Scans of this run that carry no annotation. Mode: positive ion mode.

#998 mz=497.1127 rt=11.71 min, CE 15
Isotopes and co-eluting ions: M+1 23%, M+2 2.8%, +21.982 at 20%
130.0495 4
131.0453 5
136.0618 100
137.0645 6
142.0861 5
177.0327 6
184.0964 5
231.0439 5
261.1253 8
293.0980 8
348.0692 7
437.1502 15

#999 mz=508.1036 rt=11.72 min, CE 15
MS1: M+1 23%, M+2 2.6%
136.0622 100
137.0643 7
149.0234 11
193.0486 8
200.9326 8
250.0923 5
293.0991 7
315.0791 12
385.0907 5
413.0572 4
437.1541 7
459.1275 4
459.1382 5

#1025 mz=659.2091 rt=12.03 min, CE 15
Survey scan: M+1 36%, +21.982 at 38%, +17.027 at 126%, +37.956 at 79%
109.1007 6
121.0282 23
149.0228 100
150.0271 5
193.0499 66
194.0524 5
301.1447 8
341.0636 29
385.0889 13
385.0978 5
467.1684 4
533.0977 5
533.1108 6
534.1082 6
659.2087 73

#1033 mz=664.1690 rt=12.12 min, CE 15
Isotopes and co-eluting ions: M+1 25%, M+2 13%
131.0452 6
142.0863 7
177.0329 10
184.0967 7
231.0434 12
259.1107 7
261.1262 7
288.0643 5
293.0981 32
437.1504 100
438.1529 19
439.1483 9
535.1265 12
548.1816 6
566.1921 52
567.1949 12
568.1910 5
664.1684 25

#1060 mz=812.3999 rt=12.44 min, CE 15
101.0698 10
110.0703 13
110.0734 11
120.0806 18
121.0287 11
129.1018 29
136.0628 12
149.0243 56
184.0703 11
186.2346 10
193.0493 93
194.0530 14
226.1207 10
231.0427 9
237.0748 75
240.1003 12
258.1075 11
341.0589 12
385.0929 19
761.0513 11
787.5903 10
794.4107 14
795.0665 9
795.3820 15
803.8629 10
808.9959 27
809.3984 18
812.3981 100

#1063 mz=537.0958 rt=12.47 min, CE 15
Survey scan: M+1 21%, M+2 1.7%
130.0505 5
131.0450 4
136.0618 100
137.0645 5
177.0325 7
231.0435 7
261.1267 7
293.0978 9
410.0244 4
428.0341 6
437.1505 20
507.9996 6

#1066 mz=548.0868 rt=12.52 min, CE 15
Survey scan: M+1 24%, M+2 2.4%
119.0339 5
131.0455 7
136.0619 100
137.0638 8
149.0233 10
177.0339 9
184.0945 6
216.9842 5
231.0434 4
293.0975 6
302.8815 4
312.0488 18
315.0793 10
330.0558 12
334.0317 20
395.0434 5
408.9593 4
413.0579 6
428.0327 7
432.0052 4
437.1474 12
509.6004 4

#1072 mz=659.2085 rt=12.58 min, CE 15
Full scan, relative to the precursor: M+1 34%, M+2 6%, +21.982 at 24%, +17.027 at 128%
109.1019 13
121.0275 10
149.0232 100
150.0283 7
193.0491 62
194.0531 7
257.1166 10
301.1405 5
341.0635 39
385.0893 15
386.0888 4
493.1822 7
533.1082 8
659.2063 56

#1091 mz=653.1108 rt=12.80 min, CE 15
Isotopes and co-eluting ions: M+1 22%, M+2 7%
130.0475 2
136.0614 2
149.0250 2
193.0499 3
237.0765 2
350.0387 2
378.0150 4
379.0203 3
380.0120 3
380.0193 3
385.0946 2
393.0224 2
394.0342 2
395.0251 4
399.0317 2
421.0845 3
522.0728 3
523.0670 7
523.0781 5
524.0682 42
525.0711 5
526.0606 3
526.2315 2
620.8061 2
634.1063 4
635.0869 4
637.1594 2
653.1113 100

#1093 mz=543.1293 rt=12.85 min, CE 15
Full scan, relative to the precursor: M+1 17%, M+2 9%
124.9710 1
126.0564 1
136.0634 1
149.0211 1
227.1171 1
237.0786 1
402.9664 1
525.3394 1
543.1296 100

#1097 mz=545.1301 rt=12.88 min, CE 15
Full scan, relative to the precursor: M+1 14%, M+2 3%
110.0735 6
121.9700 11
136.0772 7
145.0107 8
149.0247 8
163.0376 7
177.0280 5
190.0614 5
193.0484 6
237.0764 6
249.1205 6
275.1156 5
307.1412 5
311.2167 9
330.9396 7
348.0731 8
355.0820 5
379.2111 8
380.7401 6
385.1366 5
410.9012 6
414.2069 7
435.2201 5
483.2647 8
508.3414 5
519.0560 6
522.9000 6
545.1325 100

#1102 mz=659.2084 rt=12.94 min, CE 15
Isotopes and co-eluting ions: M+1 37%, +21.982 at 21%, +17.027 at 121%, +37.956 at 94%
109.1016 9
121.0286 16
139.0409 4
149.0235 100
150.0256 9
193.0497 82
194.0532 7
257.1171 6
301.1414 8
341.0648 36
385.0870 14
385.0957 9
467.1680 4
533.1047 9
659.2097 58

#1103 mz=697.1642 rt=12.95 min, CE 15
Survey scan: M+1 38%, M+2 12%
109.0645 8
110.0707 7
157.0910 10
181.0424 7
193.0519 7
193.1070 10
210.0752 10
219.1096 7
237.0796 11
256.1287 7
303.1080 7
344.1942 7
406.1368 7
513.7446 14
517.2490 10
537.4873 8
538.6431 8
539.4686 7
578.2078 7
579.3437 9
581.2963 7
644.5546 10
644.8099 7
666.9207 7
667.3829 14
675.1323 20
689.7856 9
697.1644 100

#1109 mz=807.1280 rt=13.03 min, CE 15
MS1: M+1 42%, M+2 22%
136.0620 10
142.0316 6
149.0253 11
153.0654 6
155.0785 7
169.1338 6
177.0300 7
193.0446 8
193.0513 8
213.1342 10
219.0879 6
341.0617 7
348.1996 6
545.2626 7
574.3188 11
578.5128 6
597.3083 6
621.1517 6
655.2463 6
746.5651 6
753.3297 8
763.6944 8
790.4071 6
801.0647 7
801.3542 7
802.8755 7
807.1188 88
807.1323 100

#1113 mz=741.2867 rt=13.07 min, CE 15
109.0974 5
109.1012 23
115.0844 5
121.0265 10
121.0302 8
136.0609 17
149.0234 100
150.0285 14
193.0448 18
193.0503 66
239.1012 5
239.1079 7
257.1176 16
258.1176 6
301.1430 24
341.0650 31
342.0643 5
342.0726 5
417.9214 4
441.4781 6
467.1627 7
467.1744 9
520.4777 5
604.9339 4
632.7374 5
690.8849 5
736.3640 5
741.2896 96

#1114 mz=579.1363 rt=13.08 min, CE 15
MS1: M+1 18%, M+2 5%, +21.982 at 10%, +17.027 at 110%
121.0282 20
122.0306 7
149.0233 100
150.0270 35
151.0280 9
193.0495 45
194.0536 21
341.0646 10
342.0666 14
385.0883 13
385.0968 6
386.0940 23
387.0984 5
579.1354 54

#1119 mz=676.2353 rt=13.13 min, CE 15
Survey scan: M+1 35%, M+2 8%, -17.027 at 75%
109.1009 13
121.0287 15
149.0232 95
150.0270 9
193.0493 79
194.0517 7
257.1164 14
301.1420 31
302.1464 6
325.0700 4
341.0644 36
342.0684 7
385.0894 49
386.0940 11
493.1846 11
533.1049 19
534.1052 4
641.1899 5
641.2020 9
642.1953 4
659.2084 100
660.2118 42
661.2139 7

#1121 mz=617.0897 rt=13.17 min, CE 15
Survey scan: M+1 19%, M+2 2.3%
121.0283 32
136.0609 6
149.0241 100
175.0381 7
177.0507 5
181.0580 7
191.0668 7
193.0483 74
232.0456 6
237.0699 5
237.0758 14
268.1378 5
291.1079 7
311.1287 5
325.0694 7
341.0603 18
341.0703 7
342.0723 7
385.0907 27
503.2451 8
503.2537 23
504.2470 6
504.2624 6
505.2595 6
528.2872 8
577.1315 66
600.2614 10
608.6858 6

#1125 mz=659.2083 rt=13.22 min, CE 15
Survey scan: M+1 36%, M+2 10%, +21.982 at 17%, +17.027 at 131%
109.1010 14
121.0285 21
149.0234 100
150.0262 7
193.0495 60
257.1152 5
301.1446 5
341.0640 33
342.0704 6
385.0883 15
467.1678 6
493.1796 4
533.1001 6
533.1140 5
659.2090 66

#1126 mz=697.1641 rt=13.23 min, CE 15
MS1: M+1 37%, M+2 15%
104.1068 5
121.1051 5
141.1016 5
149.0211 6
163.0878 6
184.0770 8
213.1234 7
226.1184 13
235.0808 6
237.0735 8
306.1374 4
334.7196 5
385.0857 8
400.1131 5
425.3108 8
504.2731 6
514.2783 5
536.2178 4
562.5842 8
564.8379 5
598.3239 7
630.6109 8
646.3080 5
648.9039 10
668.9565 5
672.6169 4
680.3235 10
697.1638 100

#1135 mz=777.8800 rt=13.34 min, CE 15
100.8539 31
103.1184 29
106.1067 43
106.8767 29
112.0403 32
126.1512 53
156.9071 28
185.2100 29
187.0715 30
199.0693 28
227.0618 52
227.0693 38
232.2538 32
234.9552 27
245.0799 58
271.7911 29
316.1177 43
327.9855 39
343.6934 100
392.7292 27
428.0396 27
436.2642 28
559.3159 29
629.2321 27
668.3972 32
694.3279 38
714.4195 36
761.8232 28

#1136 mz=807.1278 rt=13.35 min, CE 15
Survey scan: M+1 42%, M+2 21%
129.1037 8
136.0577 5
136.0624 17
149.0211 14
169.0954 6
193.0501 16
428.0271 7
428.0346 13
605.0462 6
650.3467 5
689.3720 6
702.7407 6
702.8690 5
754.8976 5
760.3815 7
760.4324 8
763.3467 7
765.3381 5
775.4927 8
776.6782 9
781.5482 5
785.0631 5
785.8698 5
788.1917 7
793.9930 9
798.2255 5
804.1640 10
807.1313 100

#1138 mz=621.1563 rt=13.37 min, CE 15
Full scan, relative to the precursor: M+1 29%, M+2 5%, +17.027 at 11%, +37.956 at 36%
121.0289 19
149.0233 100
150.0255 6
193.0492 60
194.0521 4
237.0747 10
341.0597 6
342.0680 4
385.0889 15
429.1175 9
577.1292 41
578.1341 13
621.1564 71

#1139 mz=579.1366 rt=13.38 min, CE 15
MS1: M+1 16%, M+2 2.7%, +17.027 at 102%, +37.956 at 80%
121.0285 21
122.0321 7
149.0231 100
150.0265 31
193.0494 45
194.0521 25
195.0550 6
342.0678 16
385.0889 9
386.0914 21
579.1364 52

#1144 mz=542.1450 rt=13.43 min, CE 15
110.0731 2
129.0686 2
136.0606 1
149.0220 3
193.0511 3
195.0754 1
222.0895 1
260.0533 2
264.1369 2
270.0854 1
308.2102 1
321.0566 16
322.0617 2
323.0557 1
333.1661 2
341.0591 1
343.0630 1
350.1190 1
385.0874 2
386.1035 2
422.1012 10
423.0482 1
447.2118 1
461.2398 2
486.2380 1
490.2702 1
523.4006 1
542.1439 100

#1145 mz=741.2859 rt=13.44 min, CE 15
109.1000 14
109.1036 11
110.1046 5
121.0284 23
121.0330 6
149.0229 100
150.0259 6
193.0476 43
193.0529 25
194.0522 7
237.0715 8
257.1173 6
257.1237 5
301.1432 26
302.1458 6
341.0641 24
341.0709 8
342.0730 7
423.1366 6
449.1543 5
467.1664 7
467.1747 8
468.1705 9
567.7713 5
575.2571 5
733.2194 7
741.2775 34
741.2932 25

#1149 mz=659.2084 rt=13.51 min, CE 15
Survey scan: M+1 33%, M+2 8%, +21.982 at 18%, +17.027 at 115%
109.1015 8
121.0285 13
149.0230 100
150.0264 10
193.0493 73
301.1438 7
341.0652 30
385.0914 14
386.0961 6
533.1067 10
659.2080 67

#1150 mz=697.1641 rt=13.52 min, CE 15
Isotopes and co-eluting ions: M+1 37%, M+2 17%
127.0572 5
129.1022 6
149.0212 10
193.0499 8
195.1093 4
195.1147 4
213.1212 7
237.0755 5
279.1230 4
297.1579 4
310.1726 6
314.7990 5
380.2371 4
386.0679 5
409.0035 8
466.2194 4
492.1819 4
494.2436 5
519.1879 5
621.1562 5
649.0923 4
653.2970 4
659.3494 5
666.8057 6
676.9584 5
681.3477 6
693.6428 4
697.1644 100

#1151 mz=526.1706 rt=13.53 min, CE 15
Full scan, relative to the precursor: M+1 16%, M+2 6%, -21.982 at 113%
121.0304 10
138.0546 15
149.0225 30
149.0277 7
193.0474 37
257.1213 5
301.1413 6
305.0831 100
306.0826 7
325.0731 4
341.0645 5
342.0734 8
347.0956 20
365.1041 24
385.0921 19
406.1232 5
406.1339 8
467.1284 16
526.1698 33
526.1784 22

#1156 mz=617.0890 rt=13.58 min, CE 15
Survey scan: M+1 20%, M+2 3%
121.0282 11
149.0240 100
169.0604 4
175.0381 7
175.0757 4
191.0340 5
193.0497 99
219.0602 5
236.1219 5
237.0727 20
301.2500 4
341.0618 19
342.1228 4
367.0781 5
385.0816 6
385.0888 16
411.1062 5
429.1099 4
429.1231 6
437.2510 6
472.2751 4
577.1318 72
583.2229 4
600.9992 4

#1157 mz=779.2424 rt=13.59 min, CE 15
101.0710 7
110.0735 15
120.0807 8
129.1030 11
163.0369 8
167.0813 7
193.0493 11
207.0659 6
281.1025 7
291.6908 8
385.0954 8
540.2928 7
595.7338 7
626.5565 7
698.7083 7
706.9413 10
710.1937 8
721.5465 7
723.2827 7
725.5821 8
728.3557 9
739.6994 8
746.4108 7
749.3705 9
759.7582 7
766.7232 6
768.1006 16
779.2418 100

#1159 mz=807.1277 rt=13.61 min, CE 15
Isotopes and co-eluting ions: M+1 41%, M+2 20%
102.0766 6
105.9440 4
107.9706 4
110.0713 6
119.8603 6
125.0403 3
125.9706 6
129.1008 5
135.0208 4
138.1588 4
149.0208 6
149.0247 4
186.1535 7
193.0481 6
214.1140 4
301.9172 3
341.0632 4
494.3262 5
619.5106 7
627.8903 4
674.3586 4
758.0919 4
779.3522 5
785.0043 4
786.9125 4
790.2949 6
790.8992 7
807.1282 100

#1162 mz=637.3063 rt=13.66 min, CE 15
121.0279 12
149.0232 59
193.0492 44
237.0738 9
385.0859 9
429.1191 5
577.1270 29
578.1267 4
578.1395 5
621.1575 100
622.1608 27
622.1746 5
623.1607 8

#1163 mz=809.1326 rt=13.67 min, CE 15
110.0703 36
129.1003 25
136.0605 23
193.0491 80
197.1280 23
201.1226 22
207.0690 24
237.0721 38
587.2856 23
612.5233 32
617.9021 25
620.5322 26
648.3376 24
662.0499 24
669.1206 28
672.9421 24
677.8494 24
690.8447 23
723.0765 22
731.7673 29
732.6465 42
737.5633 32
753.7772 33
765.6835 23
786.3948 34
799.8549 31
802.4105 24
809.1308 100

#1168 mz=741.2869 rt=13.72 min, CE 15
109.1010 17
121.0269 11
129.1015 5
149.0229 100
193.0489 87
194.0542 13
213.0900 4
237.0762 4
239.1083 5
257.1163 19
297.0361 10
301.1438 33
341.0637 34
342.0647 5
423.1417 10
449.1575 4
463.2781 4
467.1661 28
509.2373 5
538.8917 5
575.2615 8
610.6279 6
613.8085 5
662.3358 14
679.1014 5
688.3568 5
733.8355 8
741.2835 98

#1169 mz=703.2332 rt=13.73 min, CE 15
109.1013 7
121.0288 23
149.0238 100
193.0492 80
207.0652 4
211.1399 5
237.0708 12
237.0787 11
257.1183 6
301.1429 14
341.0647 23
385.0851 13
385.0931 14
386.0947 7
577.1333 42
578.1317 17
645.1609 7
674.1114 5
703.2357 70

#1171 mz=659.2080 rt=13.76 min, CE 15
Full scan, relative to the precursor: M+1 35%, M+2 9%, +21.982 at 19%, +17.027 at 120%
109.1011 9
121.0286 19
149.0233 100
150.0272 10
193.0495 70
194.0518 7
237.0752 5
257.1166 6
341.0642 26
342.0707 4
385.0912 14
533.1031 6
659.2068 58

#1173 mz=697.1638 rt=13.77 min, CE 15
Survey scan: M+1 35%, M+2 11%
109.1018 12
110.0719 11
129.1041 5
143.1167 5
149.0230 6
149.0274 5
151.8419 4
171.1116 5
186.0879 5
193.0482 8
213.1250 6
334.1162 5
356.0795 5
397.2976 5
407.2245 8
439.7227 6
442.1195 5
487.9551 7
498.3359 6
503.9055 5
504.2422 7
519.2649 6
592.3618 5
619.0007 4
639.9686 8
645.3483 6
684.6340 7
697.1631 100

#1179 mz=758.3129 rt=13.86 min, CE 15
109.1017 27
121.0306 7
147.0649 9
149.0234 95
150.0269 15
193.0487 96
194.0553 11
221.0836 11
239.1057 8
257.1175 33
281.0506 35
282.0515 7
297.0388 8
301.1421 62
302.1464 7
341.0137 9
341.0652 37
342.0660 8
423.1410 8
449.1592 10
467.1684 33
468.1751 7
575.2526 7
723.2697 13
741.2861 100
742.2745 13
742.2916 36
743.2879 9

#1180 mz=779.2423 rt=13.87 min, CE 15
110.0717 13
129.1013 14
130.0528 6
136.0616 10
147.0758 5
207.0674 12
253.1362 4
496.9018 5
532.9360 5
564.2939 5
569.2981 6
581.5815 5
649.8199 5
654.0776 4
677.3331 11
704.2141 5
720.0297 5
720.3353 5
722.8884 5
728.0550 4
728.7561 4
734.1019 6
741.1896 6
741.2298 4
768.1514 8
774.1031 5
776.3938 9
779.2428 100

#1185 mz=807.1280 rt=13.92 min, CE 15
110.0717 30
129.1015 28
131.0469 11
141.0690 8
193.0502 9
237.0735 8
240.1359 10
286.1488 8
547.8097 8
629.1832 10
641.2908 10
683.2943 8
688.2197 27
688.2381 14
689.1909 11
689.2045 42
689.2211 22
690.2029 8
703.8302 18
763.1086 9
774.6011 12
781.4810 10
791.5207 8
795.1674 8
804.4723 9
805.1506 8
807.1177 100
807.1333 55

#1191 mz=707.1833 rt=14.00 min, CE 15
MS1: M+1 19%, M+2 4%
705.1912 1
707.1837 100

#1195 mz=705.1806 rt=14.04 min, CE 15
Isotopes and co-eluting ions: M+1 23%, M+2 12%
705.1812 100

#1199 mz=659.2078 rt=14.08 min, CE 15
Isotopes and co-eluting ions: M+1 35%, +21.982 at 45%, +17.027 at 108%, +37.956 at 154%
109.1014 5
121.0283 13
149.0232 100
150.0263 10
193.0489 55
194.0517 6
257.1199 4
301.1399 5
341.0645 28
385.0887 13
533.0992 6
659.2100 53

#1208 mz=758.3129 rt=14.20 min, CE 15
109.1016 38
121.0285 15
149.0229 100
150.0261 7
193.0490 95
194.0516 9
207.0302 7
221.0837 10
257.1177 27
281.0494 41
297.0399 9
301.1432 83
302.1460 19
341.0150 9
341.0654 51
342.0696 8
423.1390 18
449.1568 19
467.1660 52
468.1699 7
575.2545 10
575.2645 8
615.1803 8
723.2731 13
724.2744 7
741.2860 81
742.2772 18
742.2916 49

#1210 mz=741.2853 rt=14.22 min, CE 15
109.1011 22
121.0267 6
121.0298 9
149.0228 77
150.0256 10
193.0488 100
194.0523 16
237.0734 18
257.1141 7
297.0439 4
301.1424 17
319.1517 5
341.0642 27
342.0664 4
363.1232 5
423.1473 7
424.1429 6
446.1513 7
449.1504 6
467.1558 5
467.1674 14
467.1778 6
468.1748 5
575.2577 5
614.4898 4
683.5732 7
723.2693 6
741.2854 77

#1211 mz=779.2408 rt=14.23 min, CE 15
104.0544 7
110.0701 5
129.1044 8
149.0263 7
163.0389 16
341.0617 8
404.7097 5
407.4555 8
468.1057 5
501.2175 5
503.9597 5
514.2128 5
529.0975 10
577.8192 7
578.9507 5
586.4496 11
628.2629 6
652.8591 6
660.3696 5
681.9252 6
695.1108 6
705.1718 5
705.1925 11
710.1292 6
712.3582 5
767.1508 9
773.5811 10
779.2412 100

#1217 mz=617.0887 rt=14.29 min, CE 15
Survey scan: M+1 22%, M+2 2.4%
109.1033 5
121.0284 18
129.1032 6
149.0226 100
175.1838 5
177.0509 7
193.0486 82
207.0656 6
237.0744 28
279.7283 6
302.1148 5
325.0749 11
341.0631 10
341.0707 11
385.0861 13
385.0962 15
423.2409 5
428.2389 5
543.7971 4
577.1288 60
577.1467 14

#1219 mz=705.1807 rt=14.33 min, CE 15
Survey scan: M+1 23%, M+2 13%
103.8499 1
109.1013 1
129.1016 1
149.0239 1
155.0262 1
171.9513 1
186.1830 1
193.0489 2
207.0645 1
237.0748 1
385.0904 1
386.0870 1
705.1820 100

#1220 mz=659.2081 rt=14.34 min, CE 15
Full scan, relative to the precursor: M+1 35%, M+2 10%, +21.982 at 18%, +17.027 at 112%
109.1008 11
121.0284 17
149.0231 100
150.0275 9
193.0492 63
194.0548 6
237.0750 6
257.1153 6
301.1439 5
341.0647 28
342.0669 6
385.0900 17
533.1022 8
659.2086 57

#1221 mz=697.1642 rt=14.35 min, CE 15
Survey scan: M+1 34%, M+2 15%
129.1041 10
143.1184 5
149.0244 7
169.0647 6
181.0632 5
187.0694 6
193.0460 7
301.1414 7
382.2268 4
385.0914 5
405.0607 6
424.1370 4
429.0919 4
443.2177 6
502.2932 5
522.9120 7
577.1417 6
613.6085 7
615.7811 9
623.6974 4
660.8029 8
669.0872 5
675.1711 4
676.1497 13
681.0458 5
685.2872 5
689.3073 5
697.1590 100

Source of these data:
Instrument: Waters SYNAPT G2-S
